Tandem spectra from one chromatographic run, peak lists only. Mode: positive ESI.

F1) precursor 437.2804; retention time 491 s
(435.3086,100),
(158.9624,4)

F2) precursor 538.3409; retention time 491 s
(538.3399,100),
(309.2792,3),
(200.9519,1),
(310.2828,1)

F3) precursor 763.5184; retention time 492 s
(763.5182,100)

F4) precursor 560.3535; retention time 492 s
(560.3536,100),
(309.2838,3),
(218.9187,1),
(494.3216,1),
(557.3738,1)

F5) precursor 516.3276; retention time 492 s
(516.3268,100),
(309.2796,4),
(310.2826,1)

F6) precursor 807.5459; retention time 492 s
(807.5430,100),
(200.9533,4),
(775.4783,2),
(140.0717,2),
(264.9304,2),
(764.8015,2),
(216.9213,1),
(226.9489,1),
(158.9627,1),
(218.9227,1)

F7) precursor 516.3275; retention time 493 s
(516.3269,100),
(309.2790,3),
(310.2823,1)

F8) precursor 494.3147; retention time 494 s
(494.3135,100),
(309.2797,3),
(310.2850,1)

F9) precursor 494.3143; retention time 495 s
(494.3143,100),
(90.9787,2),
(309.2779,2),
(226.9496,2),
(128.9544,1),
(310.2848,1)

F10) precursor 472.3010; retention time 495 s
(472.3014,100),
(309.2830,5),
(200.9520,4),
(158.9641,2)

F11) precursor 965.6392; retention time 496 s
(965.6409,100),
(226.9535,7),
(420.8934,4),
(200.9503,3),
(833.5621,3),
(352.9212,3),
(834.5608,2),
(963.6256,2),
(294.9374,2),
(961.6050,2),
(488.8942,2),
(562.8215,2)

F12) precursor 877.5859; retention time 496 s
(877.5861,100)

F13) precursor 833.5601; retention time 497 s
(833.5601,100)

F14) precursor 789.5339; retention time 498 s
(789.5338,100)

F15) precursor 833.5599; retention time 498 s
(833.5603,100)

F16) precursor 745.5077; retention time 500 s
(745.5079,100)

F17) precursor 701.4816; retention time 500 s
(701.4813,100)

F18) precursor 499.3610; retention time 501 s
(499.3605,100),
(158.9640,27),
(226.9510,16),
(90.9764,10)

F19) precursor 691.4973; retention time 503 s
(691.4966,100),
(226.9506,11),
(216.9205,6),
(158.9647,5),
(307.2628,3),
(200.9514,2),
(90.9792,2),
(689.4258,2),
(352.8955,2)

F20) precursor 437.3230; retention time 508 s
(437.3233,100),
(435.3077,33)

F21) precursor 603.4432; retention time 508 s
(603.4440,100),
(200.9519,20),
(226.9471,5),
(601.4268,5),
(90.9774,4)

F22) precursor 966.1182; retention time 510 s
(966.1201,100),
(226.9551,17),
(158.9633,13),
(307.2643,12),
(430.9165,6),
(420.8963,5),
(216.9198,4),
(352.9073,4),
(362.9235,4),
(488.8839,4)

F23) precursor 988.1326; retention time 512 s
(988.1299,100),
(226.9518,17),
(921.6005,12),
(922.0986,9),
(922.5908,9),
(200.9503,8),
(582.8755,7),
(90.9765,6),
(514.8934,5),
(378.9215,5),
(326.8982,4)

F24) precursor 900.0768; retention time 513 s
(900.0789,100),
(226.9516,8),
(352.9050,6),
(307.2747,4),
(90.9767,4),
(216.9238,3),
(200.9509,3),
(354.8890,3),
(310.9316,3),
(218.9138,2)

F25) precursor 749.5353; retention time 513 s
(749.5335,100),
(216.9207,13),
(226.9505,13),
(200.9533,7),
(410.8534,6),
(342.8730,4),
(746.5120,4),
(158.9617,4),
(140.0645,4),
(218.9187,3)

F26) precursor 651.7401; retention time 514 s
(649.4126,100),
(649.9131,67),
(226.9538,3),
(200.9524,3)

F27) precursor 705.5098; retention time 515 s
(705.5078,100),
(226.9511,37),
(158.9637,20),
(90.9763,10),
(200.9527,8),
(362.9352,6),
(702.4886,6),
(703.4739,5),
(644.0063,4)

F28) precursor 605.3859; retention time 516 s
(605.3851,100),
(200.9507,15),
(603.3913,2),
(158.9638,2),
(336.9250,2),
(311.2938,1),
(602.4295,1),
(218.9179,1)

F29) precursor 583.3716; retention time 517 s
(583.3715,100),
(311.2980,2),
(128.9507,2),
(184.8864,1),
(312.2939,1),
(226.9502,1),
(200.9524,1)

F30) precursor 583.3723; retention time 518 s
(583.3726,100),
(311.2918,4),
(158.9642,2),
(184.8873,2),
(64.9785,1),
(312.2886,1),
(200.9549,1),
(581.2789,1)

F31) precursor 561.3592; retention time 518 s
(561.3597,100),
(311.2952,2),
(158.9637,2),
(559.5083,1),
(559.4205,1),
(559.1160,1),
(312.2984,1),
(89.0611,1)

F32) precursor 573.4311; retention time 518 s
(573.4312,100),
(539.3453,12),
(539.8456,6),
(540.3468,3),
(311.2956,2),
(264.9233,1)

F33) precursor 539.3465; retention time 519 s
(539.3447,100),
(200.9508,7),
(311.2956,4),
(201.9556,1),
(64.9772,1),
(312.2910,1),
(397.2080,1),
(256.2616,1),
(537.3502,1),
(283.2620,1),
(284.2909,1),
(158.9632,1)

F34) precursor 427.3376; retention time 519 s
(427.3383,100),
(158.9619,11),
(90.9764,9),
(184.8867,7),
(226.9495,4)

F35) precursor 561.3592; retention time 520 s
(561.3570,100),
(559.5145,15),
(226.9499,8),
(559.1280,7),
(184.8865,6)

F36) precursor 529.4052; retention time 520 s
(529.4062,100),
(311.2979,11),
(200.9513,7),
(312.2941,3),
(430.1090,2)

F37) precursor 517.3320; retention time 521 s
(517.3312,100),
(311.2924,3),
(312.2951,1),
(515.3484,1)

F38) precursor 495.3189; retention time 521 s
(495.3196,100),
(311.2953,6),
(226.9505,5),
(158.9630,5),
(242.8424,3),
(184.8909,2)

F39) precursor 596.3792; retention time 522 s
(596.3808,100),
(200.9502,10),
(190.9218,3),
(148.9540,2),
(337.3083,2),
(310.3098,1)

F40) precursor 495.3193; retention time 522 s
(495.3203,100),
(158.9623,12),
(184.8881,8),
(90.9760,6),
(226.9479,4),
(311.2945,4),
(242.8483,2)

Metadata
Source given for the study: Marine Sediment
Mass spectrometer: impact
Study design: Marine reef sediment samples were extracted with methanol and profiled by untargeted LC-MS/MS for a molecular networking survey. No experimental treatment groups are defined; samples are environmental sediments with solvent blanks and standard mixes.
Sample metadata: method: C18 RP-UHPLC, positive mode, Bruker maXis Impact; extract: 50% methanol; material: marine reef sediment
Project: SEED Sediment Samples Dec 2018
